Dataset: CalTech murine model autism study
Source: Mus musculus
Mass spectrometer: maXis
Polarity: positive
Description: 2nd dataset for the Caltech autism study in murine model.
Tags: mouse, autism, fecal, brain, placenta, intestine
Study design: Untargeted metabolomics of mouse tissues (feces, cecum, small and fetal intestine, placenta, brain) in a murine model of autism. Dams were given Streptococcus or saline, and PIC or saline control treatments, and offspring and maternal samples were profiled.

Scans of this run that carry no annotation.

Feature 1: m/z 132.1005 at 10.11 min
109.018(100), 111.021(83), 120.025(64), 121.026(54), 86.099(53), 132.098(42), 122.961(32), 116.966(26), 106.014(25), 88.005(24), 111.999(24), 101.009(23), 110.016(20), 115.964(19), 86.941(18), 97.007(16), 98.001(15)

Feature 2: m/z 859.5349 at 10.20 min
599.508(100), 600.506(48), 184.073(45), 603.531(34), 601.515(29), 283.018(26), 857.511(25), 597.485(21), 313.275(20), 598.488(19), 207.996(18), 698.668(16), 859.528(15), 856.583(14), 602.539(12), 673.514(12), 284.001(12), 120.969(11), 856.495(11), 385.272(11), 856.118(10), 604.527(9), 577.527(9), 307.978(8), 770.498(8), 699.668(7), 134.096(7), 167.091(7)

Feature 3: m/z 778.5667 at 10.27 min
184.072(100), 776.552(10), 146.980(10), 637.555(9), 385.275(7), 387.290(6), 721.469(6), 775.547(6), 392.291(5)

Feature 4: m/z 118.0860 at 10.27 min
118.086(100), 116.970(29), 117.959(10), 118.125(9)

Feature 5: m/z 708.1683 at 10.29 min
708.166(100), 184.074(75), 563.541(21), 706.539(19), 313.271(16), 705.586(12), 339.286(10), 211.005(10), 571.451(10), 184.049(9), 340.294(9), 371.099(9), 185.077(9), 705.452(8), 611.392(8), 704.546(8), 164.012(8), 277.977(8), 356.080(8), 562.387(7), 602.027(7), 407.319(7), 337.172(6), 506.974(6), 209.013(6), 232.183(5), 355.974(5), 357.156(5)

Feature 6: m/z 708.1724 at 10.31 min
184.073(100), 708.172(91), 87.046(16), 706.536(15), 706.573(14), 704.563(13), 374.112(13), 705.549(11), 357.062(10), 238.153(9), 704.518(9), 340.291(8), 373.099(8), 565.548(8), 356.061(8), 225.047(8), 366.266(8), 447.113(8), 340.018(7), 706.478(7), 171.175(6), 705.209(6), 643.510(6), 97.104(6), 481.350(6), 297.077(5), 396.079(5), 449.113(5)

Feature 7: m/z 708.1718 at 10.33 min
708.169(100), 184.073(88), 706.542(29), 339.290(21), 705.568(17), 446.130(15), 186.078(13), 563.526(13), 706.593(13), 358.064(12), 373.097(11), 433.073(11), 704.574(10), 309.276(10), 571.469(9), 355.080(9), 565.599(9), 281.267(9), 365.253(9), 565.551(9), 303.034(8), 308.295(8), 450.298(8), 97.102(8), 184.041(8), 430.085(8), 127.143(8), 300.678(8)

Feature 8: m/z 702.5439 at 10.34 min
339.289(100), 702.545(91), 184.072(40), 364.262(36), 561.528(31), 340.295(20), 313.274(11), 562.527(10), 266.283(8), 341.299(7), 355.068(7), 462.295(7), 95.084(7), 700.520(7), 371.100(6), 185.080(6), 311.255(6), 365.267(5), 563.526(5), 279.267(5), 299.061(5), 337.281(5), 97.102(5), 445.120(5), 338.274(5), 285.012(4), 308.298(4), 225.046(4)

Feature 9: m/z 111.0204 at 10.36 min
97.010(100), 88.005(71), 111.022(49), 105.986(35), 107.014(29), 106.020(20), 102.954(13)

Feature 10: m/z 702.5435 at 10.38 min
339.288(100), 702.546(85), 184.073(51), 364.261(33), 561.522(32), 562.528(20), 340.291(14), 313.273(13), 266.282(8), 279.266(8), 365.264(8), 462.299(8), 299.064(6), 700.533(6), 355.063(5), 121.099(5), 124.998(5), 247.241(5), 97.100(5), 81.072(4), 308.291(4)

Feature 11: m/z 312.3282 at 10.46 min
312.327(100), 226.120(14), 273.284(13), 280.132(12), 228.082(9), 158.069(7), 310.254(7), 279.235(6), 169.098(5), 267.809(4)

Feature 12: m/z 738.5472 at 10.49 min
184.072(100), 738.547(62), 597.484(25), 735.583(12), 598.497(9), 185.077(8), 736.518(7), 603.534(7), 311.252(6), 734.562(6), 736.570(5)

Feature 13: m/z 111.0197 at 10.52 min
88.005(100), 97.008(96), 106.016(74), 100.017(58), 98.004(47), 78.987(39), 109.016(36), 109.088(33)

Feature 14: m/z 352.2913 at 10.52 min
184.073(100), 264.268(62), 343.286(37), 343.786(20), 185.076(18), 344.285(15), 256.263(9), 265.271(9), 124.997(6), 343.230(6), 109.101(5), 131.127(5), 151.035(5), 239.231(5), 97.101(4), 212.140(4), 310.112(4), 158.954(4), 182.172(4), 350.251(4)

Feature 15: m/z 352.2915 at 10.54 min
184.072(100), 264.268(47), 343.283(23), 343.787(15), 265.273(9), 124.998(6), 344.287(5)

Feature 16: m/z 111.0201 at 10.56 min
106.014(100), 100.011(94), 97.008(71), 87.007(56), 96.069(36), 111.022(24), 107.006(18), 109.013(17), 96.129(12)

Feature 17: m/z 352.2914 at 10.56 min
184.073(100), 264.269(55), 343.286(16), 265.279(8), 185.076(7), 343.785(7)

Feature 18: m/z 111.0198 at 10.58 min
97.009(100), 109.019(38), 98.010(20), 111.020(19), 106.016(19), 92.048(15)

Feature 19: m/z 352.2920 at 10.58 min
184.073(100), 264.268(58), 343.286(17), 343.789(12), 265.269(11), 125.000(8), 239.234(5), 86.097(5), 256.263(5)

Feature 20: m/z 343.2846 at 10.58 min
184.073(100), 264.267(40), 341.267(17), 256.271(14), 239.244(9), 272.154(8), 308.236(7), 86.099(7), 165.162(7), 184.035(6), 258.271(6), 95.088(6), 138.104(6), 216.121(6), 124.984(5), 222.209(5), 224.171(4), 282.281(4), 256.231(4), 300.168(4)

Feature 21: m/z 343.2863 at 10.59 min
184.073(100), 264.267(67), 343.290(27), 265.270(23), 256.252(14), 239.231(11), 127.111(7), 109.099(7), 285.215(7), 127.851(6), 194.179(6), 228.939(6), 241.103(6), 105.033(6), 125.002(6), 263.764(6)

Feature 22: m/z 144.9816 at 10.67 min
121.964(100), 144.983(97), 118.964(10), 133.959(7), 123.959(4)

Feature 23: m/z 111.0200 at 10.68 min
97.011(100), 106.017(44), 109.020(16), 98.010(12), 100.008(12), 79.001(11)

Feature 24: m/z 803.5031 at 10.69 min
184.072(100), 283.996(21), 785.492(10), 266.995(10), 185.077(7), 285.000(7), 623.491(6), 747.492(6), 624.500(6), 800.586(5), 767.478(5), 619.473(5), 520.510(5), 605.558(5), 521.508(5), 500.309(4)

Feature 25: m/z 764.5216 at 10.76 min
184.072(100), 623.505(68), 764.525(51), 624.505(24), 627.536(18), 762.594(16), 761.592(15), 185.076(13), 339.283(7), 625.518(7), 762.525(7), 760.594(6), 577.522(6), 131.086(5), 629.544(5), 340.292(4)

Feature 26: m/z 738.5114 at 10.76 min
184.072(100), 599.499(45), 597.484(42), 600.505(22), 598.489(21), 185.075(11), 735.561(8), 735.502(8), 734.561(7), 125.000(7), 135.116(6), 736.507(6), 124.121(6), 601.512(5), 137.131(5), 736.665(4), 490.691(4)

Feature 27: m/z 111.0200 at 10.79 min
106.013(100), 88.004(83), 109.016(75), 78.993(40), 97.006(32), 98.010(31), 89.000(14), 107.009(14)

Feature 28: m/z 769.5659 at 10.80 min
184.073(100), 627.537(29), 629.552(22), 628.539(14), 385.274(13), 766.531(8), 630.554(8), 341.304(8), 625.517(6), 624.511(4)

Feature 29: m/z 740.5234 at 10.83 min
599.503(100), 184.073(73), 740.527(56), 600.510(47), 597.485(20), 603.537(13), 738.512(13), 598.497(11), 125.002(7), 306.280(7), 601.510(6), 604.529(6), 263.237(6), 337.272(5), 163.147(5), 95.086(5), 86.094(4)

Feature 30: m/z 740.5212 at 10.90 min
599.502(100), 184.072(85), 740.525(74), 600.506(48), 603.535(36), 597.488(31), 738.543(20), 738.506(19), 598.486(10), 337.275(8), 604.537(7), 306.275(6), 601.518(6), 124.999(6), 577.516(5), 119.086(5), 137.134(5), 121.098(5), 599.392(4), 681.484(4), 135.117(4), 95.086(4)

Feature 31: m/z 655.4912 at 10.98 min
655.491(100), 653.482(12), 652.452(5), 375.241(4), 653.413(4), 474.396(3), 633.522(3), 119.082(3), 126.956(3), 265.105(3), 301.047(2), 240.140(2), 431.282(2), 570.273(2), 131.083(2), 162.907(2), 653.555(2), 653.903(2), 377.258(2), 186.073(1), 349.151(1), 407.309(1), 439.348(1), 501.123(1), 637.410(1), 653.625(1), 251.093(1), 652.620(1)

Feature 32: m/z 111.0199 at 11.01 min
97.009(100), 106.015(62), 88.006(31), 109.019(26)

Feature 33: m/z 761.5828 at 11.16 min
184.073(100), 623.503(81), 624.506(27), 758.568(24), 759.568(13), 185.075(7), 761.584(7), 757.567(4)

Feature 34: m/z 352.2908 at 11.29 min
184.073(100), 264.270(79), 343.286(49), 343.785(17), 343.213(14), 268.222(13), 189.077(13), 225.106(11), 281.710(11), 333.204(11), 173.094(10), 85.104(10), 286.049(9), 238.113(9), 265.268(9), 331.803(9), 350.278(9), 266.289(9), 343.693(8), 334.122(8), 343.751(8), 124.996(7), 244.842(7), 163.142(7), 350.157(7), 329.911(7), 268.996(6), 256.253(6)

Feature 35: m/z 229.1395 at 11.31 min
229.139(100), 186.978(9), 168.078(6), 149.075(6), 146.100(4), 165.958(4), 148.092(4), 163.965(4), 139.172(3), 160.058(3), 170.059(3), 118.967(3), 155.970(3), 189.111(3), 187.942(3), 187.099(2)

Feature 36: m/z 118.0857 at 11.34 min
118.086(100), 94.943(6)

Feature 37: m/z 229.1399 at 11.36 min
229.138(100), 148.086(8), 149.075(8), 129.965(7), 119.948(7), 164.973(7), 127.111(6), 145.951(6), 163.961(6), 182.969(6), 119.974(6), 181.973(6), 107.050(6), 188.122(6), 121.077(5), 172.056(4), 189.115(4)

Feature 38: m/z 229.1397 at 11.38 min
229.138(100), 149.068(10), 189.112(9), 165.931(9), 187.097(9), 90.980(8), 86.940(8), 147.955(7), 142.991(6), 151.120(5)

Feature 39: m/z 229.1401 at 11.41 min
229.142(100), 142.995(6), 211.119(5), 149.068(5), 163.937(4), 174.064(4), 172.085(4), 187.098(3)

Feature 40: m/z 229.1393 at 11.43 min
229.140(100), 187.097(11), 211.121(9), 187.121(8), 204.095(8), 182.897(8), 92.009(7), 148.085(7), 189.115(6), 181.949(4)

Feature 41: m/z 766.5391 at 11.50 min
625.518(100), 184.073(86), 766.542(83), 623.504(73), 626.520(48), 764.526(39), 624.508(25), 727.463(24), 339.290(19), 627.531(16), 762.587(15), 164.007(14), 185.077(14), 763.597(12), 763.506(10), 629.488(8), 628.538(7), 728.469(6), 762.544(6), 119.084(6), 186.076(6), 203.181(5), 145.996(5), 622.492(5), 487.221(5), 279.266(5), 86.096(5), 201.162(5)

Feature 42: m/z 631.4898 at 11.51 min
631.491(100), 629.465(17), 628.406(4), 368.385(3), 185.125(3), 247.207(3), 293.206(3), 628.551(3), 629.574(3), 147.119(3), 109.123(2), 357.066(2), 300.062(2), 335.255(2), 307.154(2), 177.152(2), 223.054(2), 372.108(2), 585.537(2), 599.506(2), 622.601(2), 81.068(2), 446.125(2), 313.265(2), 342.308(2), 423.794(2), 319.216(2), 586.496(2)

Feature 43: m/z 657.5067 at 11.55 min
657.509(100), 655.489(22), 319.223(4), 321.241(3), 339.297(3), 354.295(2), 645.979(2), 236.026(2), 263.245(2), 305.781(2), 640.494(2), 648.329(2), 654.400(2), 272.183(1), 323.246(1), 615.578(1), 476.435(1), 375.247(1), 547.373(1), 307.113(1), 337.275(1), 355.289(1), 655.298(1), 648.497(1), 495.404(1), 598.497(1), 655.181(1), 655.226(1)

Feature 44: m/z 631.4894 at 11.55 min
631.491(100), 629.468(27), 319.222(4), 353.207(4), 376.257(4), 629.538(3), 129.071(3), 225.038(3), 219.087(3), 389.271(3), 347.239(3), 307.310(3), 499.349(3), 619.445(3), 202.172(3), 291.196(2), 277.136(2), 297.085(2), 628.304(2), 313.213(2), 615.990(2), 628.497(2), 629.359(2), 493.553(2), 335.219(2), 446.117(2), 571.459(2), 588.940(2)

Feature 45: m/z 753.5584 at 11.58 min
184.072(100), 750.538(20), 386.278(14), 385.273(13), 361.273(9), 609.515(6), 749.541(6), 387.281(5), 751.534(5), 753.568(5), 125.001(5), 392.291(5), 364.256(4), 95.084(4), 185.075(4)

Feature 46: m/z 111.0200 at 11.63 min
97.008(100), 111.016(85), 104.947(72), 102.872(67), 88.005(54)

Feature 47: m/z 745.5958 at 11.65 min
184.073(100), 385.274(85), 364.261(28), 386.274(17), 607.507(14), 745.589(11), 279.265(11), 603.534(11), 359.259(10), 266.287(7), 390.273(7), 365.265(7), 608.509(6), 135.117(6), 604.534(6), 119.087(5), 133.101(5), 742.547(5), 361.272(5), 185.077(5), 605.555(5), 79.053(5), 508.286(5), 145.102(4), 157.099(4), 107.086(4)

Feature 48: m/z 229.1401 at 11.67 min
229.139(100), 189.108(11), 148.085(10), 147.088(7), 119.974(7), 163.963(7), 145.948(6), 182.980(5), 202.969(5), 143.056(4), 151.085(4), 211.118(4), 184.889(3), 149.071(2)

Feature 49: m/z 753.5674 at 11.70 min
184.073(100), 750.540(12), 146.981(9), 386.278(8), 361.270(6), 392.292(6), 749.528(6), 185.077(5), 609.525(5), 751.551(5), 573.484(4)

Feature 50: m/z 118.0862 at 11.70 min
118.085(100), 117.100(24), 116.972(23), 117.959(9)

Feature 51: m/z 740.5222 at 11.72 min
184.072(100), 740.526(67), 599.502(64), 738.503(54), 600.508(43), 603.533(24), 164.005(20), 120.964(18), 185.077(12), 575.511(11), 313.278(9), 738.447(8), 597.485(8), 737.600(8), 737.525(7), 695.446(7), 360.263(7), 598.492(6), 601.504(6), 359.248(6), 124.999(6), 736.596(5), 576.510(5), 186.073(5), 604.538(5), 269.228(5), 86.097(4), 146.981(4)
